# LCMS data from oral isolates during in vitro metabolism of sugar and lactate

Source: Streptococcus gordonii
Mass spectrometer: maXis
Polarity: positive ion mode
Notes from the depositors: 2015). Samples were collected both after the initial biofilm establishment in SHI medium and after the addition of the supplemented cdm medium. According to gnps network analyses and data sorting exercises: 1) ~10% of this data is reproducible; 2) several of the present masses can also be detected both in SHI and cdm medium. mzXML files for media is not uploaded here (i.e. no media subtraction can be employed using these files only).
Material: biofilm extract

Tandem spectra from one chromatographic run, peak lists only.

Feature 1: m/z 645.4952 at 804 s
95.0888 9
150.1313 16
151.1418 7
200.1969 7
560.4885 8
630.6287 7
642.4198 11
643.5696 7
643.9069 7
645.4887 100

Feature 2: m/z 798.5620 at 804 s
136.1121 100
137.1165 16
146.9845 5
150.1257 4
184.0724 16
190.9271 4
226.9481 6
473.1065 6
475.1049 4
560.4462 4

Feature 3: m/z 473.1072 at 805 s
116.0529 26
136.9834 10
172.1154 88
173.0752 16
173.1158 14
270.9758 11
429.1248 12
471.1044 90
471.3180 19
473.1044 100

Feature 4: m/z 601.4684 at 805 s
150.1268 7
270.9759 6
297.3442 5
298.3231 6
427.1258 7
440.1364 5
566.8858 5
598.3083 5
599.4753 8
601.4617 100

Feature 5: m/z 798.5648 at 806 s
135.0013 4
136.1121 100
137.1156 21
150.1271 5
158.9721 4
173.0831 4
184.0727 17
200.9521 5
796.5945 8
798.5654 5

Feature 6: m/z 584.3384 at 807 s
150.1267 25
179.0297 20
282.2767 100
283.2798 32
284.2945 50
300.2879 23
455.1968 23
538.5175 34
582.3506 21
584.3332 45

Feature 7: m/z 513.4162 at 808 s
102.0954 3
193.1638 3
226.9487 4
256.2661 4
283.2654 6
475.3198 3
510.5796 8
511.3959 4
511.5593 4
513.4113 100

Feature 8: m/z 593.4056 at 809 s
173.0819 27
264.2629 17
481.2723 25
551.4203 19
553.4293 14
554.4598 15
590.5659 19
591.4268 15
591.4765 24
593.4004 100

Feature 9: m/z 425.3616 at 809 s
158.9622 6
184.2032 7
187.0203 6
226.9470 7
244.2647 7
367.2997 8
378.3162 8
383.3222 6
423.7764 7
425.3591 100

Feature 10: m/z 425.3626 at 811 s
179.1416 6
221.1917 6
260.1509 5
270.0268 8
271.2415 5
322.2447 5
363.2869 5
367.3379 5
382.1480 6
425.3610 100

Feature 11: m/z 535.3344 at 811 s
135.0015 7
150.1261 7
254.2504 14
282.2793 100
283.2789 9
284.2913 10
300.2898 35
532.4664 7
533.4821 8
535.3304 59

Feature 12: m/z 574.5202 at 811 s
150.1288 14
168.0023 17
226.9531 14
418.3248 14
441.2961 35
442.2999 14
535.3259 51
536.3398 19
572.5124 35
574.5176 100

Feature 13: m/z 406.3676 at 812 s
137.1373 10
149.1301 10
167.9973 12
184.0745 25
186.1370 9
264.2667 15
270.2363 10
308.2494 10
399.3649 10
406.3645 100

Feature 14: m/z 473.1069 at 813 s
116.0521 17
128.1453 5
172.1152 31
173.1163 9
200.9552 3
268.0249 3
286.0337 3
288.0373 3
471.1044 100
473.1033 77

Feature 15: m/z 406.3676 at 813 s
135.0036 10
138.0548 9
184.0730 43
200.9532 9
254.0689 9
264.2696 11
364.8972 9
366.2632 10
382.9299 11
406.3648 100

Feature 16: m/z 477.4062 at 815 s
128.1467 4
217.1067 4
256.2592 9
270.9784 3
457.2022 3
474.4050 6
475.1013 7
475.3134 10
475.3863 5
477.4002 100

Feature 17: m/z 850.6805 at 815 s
150.1267 8
164.1400 4
226.9500 5
243.9413 4
441.2993 4
637.0369 4
684.6597 5
827.2156 4
836.5950 3
850.6729 100

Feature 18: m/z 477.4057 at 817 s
135.0020 20
175.0419 19
228.2471 22
256.2614 31
284.2905 30
298.3163 18
408.8903 20
474.4125 34
475.3321 20
477.4007 100

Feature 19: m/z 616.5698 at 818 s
129.9850 14
150.1284 21
164.1426 14
174.0778 15
357.2845 17
379.1491 18
410.8527 23
613.4667 25
614.4702 34
616.5673 100

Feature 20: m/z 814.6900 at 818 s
150.1283 67
151.1302 20
184.0729 100
185.0759 17
264.2671 16
270.9795 12
634.6110 11
748.5234 13
796.6602 24
814.6810 12

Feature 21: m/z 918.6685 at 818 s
441.2906 21
442.2974 20
494.5636 25
495.5790 14
496.5641 16
497.3499 14
850.6729 100
851.6777 57
852.6638 17
918.6576 15

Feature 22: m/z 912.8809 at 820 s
128.9524 7
134.9993 7
226.9622 7
494.5658 100
495.5019 7
495.5683 55
496.5706 20
786.5228 8
851.7006 9
909.6331 10

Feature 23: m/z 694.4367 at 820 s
150.1267 35
217.1054 24
368.0740 23
424.1391 100
425.1442 34
651.5651 16
691.5793 15
692.6152 16
692.6918 16
694.4303 98

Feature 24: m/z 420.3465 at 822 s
149.0231 75
150.0233 16
174.1084 11
189.1629 10
226.9528 11
275.1713 16
293.1757 13
336.9817 10
351.2609 10
420.3452 100

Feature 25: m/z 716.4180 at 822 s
111.1220 13
150.1284 19
151.1308 18
158.9673 22
184.0736 43
577.5129 12
577.5628 17
712.6380 17
714.6874 13
716.4107 100

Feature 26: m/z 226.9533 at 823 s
90.9830 79
97.0982 54
142.9946 53
158.9627 60
182.0862 56
184.2085 100
185.1037 71
201.1412 67
211.1276 69
225.1517 82

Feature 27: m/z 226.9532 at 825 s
111.0821 79
111.1178 87
112.0828 90
148.9574 65
150.1329 74
152.1097 87
158.9621 94
182.0996 100
184.2031 68
210.1159 84

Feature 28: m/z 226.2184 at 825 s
97.0982 9
161.9722 9
169.0900 10
182.0862 10
184.2040 10
184.9792 10
197.0973 12
210.1130 12
224.0868 11
226.2171 100

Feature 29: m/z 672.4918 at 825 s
150.1260 32
172.1186 22
228.2308 100
265.9672 15
314.0671 16
466.1099 25
668.6905 21
670.4418 17
670.6095 26
672.4871 68

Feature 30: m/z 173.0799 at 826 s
121.9295 5
135.1026 7
143.0732 5
146.0845 12
155.0596 4
158.0902 6
159.0902 5
171.1042 4
173.0779 100

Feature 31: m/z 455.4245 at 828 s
156.1386 19
199.1792 100
200.1850 34
217.1888 26
218.2065 18
267.2054 17
333.1967 15
428.2991 17
453.3447 15
455.4213 65

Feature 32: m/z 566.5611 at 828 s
158.9623 29
264.2688 100
282.2817 38
310.3067 22
362.9222 21
430.9146 26
530.5311 23
548.5378 93
549.5429 29
566.5574 41

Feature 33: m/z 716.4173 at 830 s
150.1301 99
252.2628 41
264.2677 89
536.5004 42
537.5106 39
575.5070 26
578.5594 35
590.5500 27
698.5613 37
716.4067 100

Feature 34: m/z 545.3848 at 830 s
121.0980 10
150.1277 25
216.9206 10
240.2348 18
270.9771 17
311.2262 11
503.4904 16
542.4740 15
543.3580 12
545.3790 100

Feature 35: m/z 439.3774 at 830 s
135.0061 6
230.2481 14
231.2591 6
271.2414 13
338.3860 6
395.3102 6
401.0131 6
437.2389 17
437.3615 6
439.3756 100

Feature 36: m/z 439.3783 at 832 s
132.0991 7
134.9998 8
147.1100 6
167.9920 7
175.1463 8
230.2502 8
362.3392 6
437.2358 14
437.3406 8
439.3759 100

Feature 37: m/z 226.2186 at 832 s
98.9583 8
100.9580 7
111.1158 8
115.9632 6
116.9770 9
145.9561 7
210.1161 6
211.1328 7
224.2061 6
226.2163 100

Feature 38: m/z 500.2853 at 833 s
226.9501 5
310.3108 19
311.3144 4
457.3416 6
460.3365 5
461.3365 12
462.3403 4
497.5721 4
498.5120 4
500.2812 100

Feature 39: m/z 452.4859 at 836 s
123.1125 8
133.9907 7
135.1173 8
230.0912 8
256.2618 7
323.1781 8
324.3347 8
365.3118 8
370.9286 8
452.4823 100

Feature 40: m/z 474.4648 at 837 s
135.0040 13
205.0384 12
270.9810 14
310.3089 100
310.6827 12
319.2262 13
412.1125 12
472.4016 14
472.4807 18
474.4682 47

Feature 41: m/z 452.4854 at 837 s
185.1391 5
200.2038 9
228.2343 14
267.2121 8
357.1530 5
428.8680 7
450.3534 7
450.4147 7
450.7361 6
452.4826 100

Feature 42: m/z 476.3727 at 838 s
166.0785 11
172.1185 12
254.1577 12
308.2878 13
310.3096 100
311.3134 30
352.0264 12
474.4087 17
474.4647 49
476.3749 73

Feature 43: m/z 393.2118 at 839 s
158.9623 11
183.1245 13
185.1039 21
191.1803 8
226.9502 9
308.2948 10
367.2733 7
391.0054 15
391.1038 8
393.2088 100

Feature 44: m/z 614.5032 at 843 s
150.1290 14
282.2807 11
300.2835 7
310.3116 11
312.3265 100
313.3305 33
566.5486 14
567.5525 12
611.4498 10
614.4982 77

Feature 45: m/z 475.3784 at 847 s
135.0027 13
172.1159 13
200.9580 14
216.9238 15
270.9793 60
433.3358 18
472.3982 14
472.4858 27
473.1109 18
475.3756 100

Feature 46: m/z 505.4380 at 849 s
167.9998 2
256.2629 4
298.2684 2
311.3189 5
461.3387 2
465.3615 3
502.3398 3
502.4247 3
503.4475 4
505.4335 100

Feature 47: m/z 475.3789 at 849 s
116.0563 20
118.0709 22
135.0005 67
172.1185 19
177.0568 19
263.1610 22
270.9761 23
310.3135 19
433.3546 28
475.3769 100

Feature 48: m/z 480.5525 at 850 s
136.1137 7
199.1900 6
206.1053 8
254.2825 7
256.3068 7
310.3070 16
311.3085 7
478.3561 7
478.4299 16
480.5467 100

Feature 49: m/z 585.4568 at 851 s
116.0510 43
150.1275 100
284.2987 30
310.3099 33
314.1894 22
543.4498 35
582.2896 25
583.2531 23
583.4243 25
583.4891 27

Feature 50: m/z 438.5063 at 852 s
105.0703 13
129.9916 11
150.1278 14
168.9968 18
298.3092 11
371.1579 11
371.2192 13
379.3346 12
436.3553 12
438.5028 100

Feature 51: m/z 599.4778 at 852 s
150.1275 100
226.9544 29
284.2961 35
570.4593 24
595.4589 26
596.4891 28
596.5429 24
597.4589 79
597.5139 54
599.4801 85

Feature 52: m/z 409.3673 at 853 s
185.0805 13
186.1830 14
202.9999 15
204.0760 11
270.9716 22
272.0089 11
339.1663 14
367.9139 11
407.3318 12
409.3650 100

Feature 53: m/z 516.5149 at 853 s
134.0965 16
150.1284 100
151.1282 18
244.9743 25
270.9759 15
271.2479 14
370.2500 13
514.5085 16
514.5446 26
516.5073 48

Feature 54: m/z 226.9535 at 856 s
111.1158 70
128.1401 70
129.0699 85
158.9662 100
167.1471 75
182.0784 81
184.2088 65
185.1066 62
196.1125 58
209.1093 63

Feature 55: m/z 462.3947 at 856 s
124.8965 20
134.9993 25
158.9659 24
167.9933 100
169.9920 20
226.9497 23
240.2295 32
246.2252 20
460.3849 32
462.3935 87

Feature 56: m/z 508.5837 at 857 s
135.0029 5
150.1306 5
211.2080 4
254.2851 6
256.2663 5
256.2908 4
435.3711 4
506.4670 16
506.5598 6
508.5797 100

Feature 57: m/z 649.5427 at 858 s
150.1274 100
264.2625 26
609.6097 19
614.6839 15
646.6082 33
647.4266 23
647.4769 24
647.5122 23
647.5963 15
649.5336 39

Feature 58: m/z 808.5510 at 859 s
135.1080 21
147.0933 21
150.1268 100
184.0719 26
217.1045 44
226.9514 30
804.7448 21
806.5632 29
806.5834 35
808.5407 51

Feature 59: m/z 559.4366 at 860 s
95.0870 15
102.0950 18
150.1292 28
256.2580 17
286.0320 18
372.2334 29
556.4632 24
557.3601 17
557.4567 38
559.4335 100

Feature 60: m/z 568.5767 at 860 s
158.9659 29
226.9535 31
268.3056 27
362.9225 41
471.3430 99
472.3390 43
486.3648 56
566.4705 41
566.5640 75
568.5768 100

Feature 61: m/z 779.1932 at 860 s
119.0894 12
132.0969 12
150.1268 100
151.1308 20
172.1133 16
200.9439 16
315.0054 12
599.5121 13
730.0475 12
777.6598 16

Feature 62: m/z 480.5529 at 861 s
156.1366 5
199.1804 21
217.1085 5
217.1922 4
270.3181 5
310.3126 4
435.3671 7
477.4346 4
478.4091 4
480.5485 100

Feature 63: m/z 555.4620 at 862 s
150.1243 8
243.9415 8
420.8817 13
506.5751 8
552.5459 11
552.6371 16
553.4129 12
553.5540 10
553.6177 12
555.4572 100

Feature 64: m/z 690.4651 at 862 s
136.1115 44
150.1294 100
226.9506 22
311.2896 20
619.5242 37
686.6174 20
687.4958 25
688.6041 22
688.6199 33
690.4602 91

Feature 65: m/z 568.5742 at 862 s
150.1257 41
158.9718 36
226.9501 78
284.2917 64
294.9344 31
311.2974 33
362.9292 33
430.9134 44
471.3483 55
568.5702 100

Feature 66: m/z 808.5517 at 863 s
150.1285 100
217.1057 26
218.9157 13
291.1555 13
545.4901 13
719.8239 14
805.5773 18
805.6118 21
806.5614 13
808.5419 23

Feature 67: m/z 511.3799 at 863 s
269.3015 12
270.9828 15
340.3553 14
469.3329 12
491.5442 12
508.3911 13
508.5815 87
509.4912 12
509.5844 100
511.3790 68

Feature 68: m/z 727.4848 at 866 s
111.1180 12
136.1162 10
150.1277 100
173.0820 14
591.4971 15
687.4915 15
723.5485 12
724.6541 11
725.4639 10
727.4835 30

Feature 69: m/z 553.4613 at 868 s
264.2680 15
282.2817 12
534.5232 19
550.5567 10
550.6251 49
551.4432 8
551.5476 10
551.5649 11
551.6270 46
553.4573 100

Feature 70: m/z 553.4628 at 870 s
298.3406 6
349.1779 6
401.9255 5
549.5262 6
550.5262 7
550.6243 32
551.3664 5
551.5224 8
551.6296 26
553.4581 100

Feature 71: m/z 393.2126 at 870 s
126.1270 17
150.1279 13
158.9640 9
226.9476 12
243.9441 15
265.2826 17
265.9573 15
391.1936 12
393.2102 100
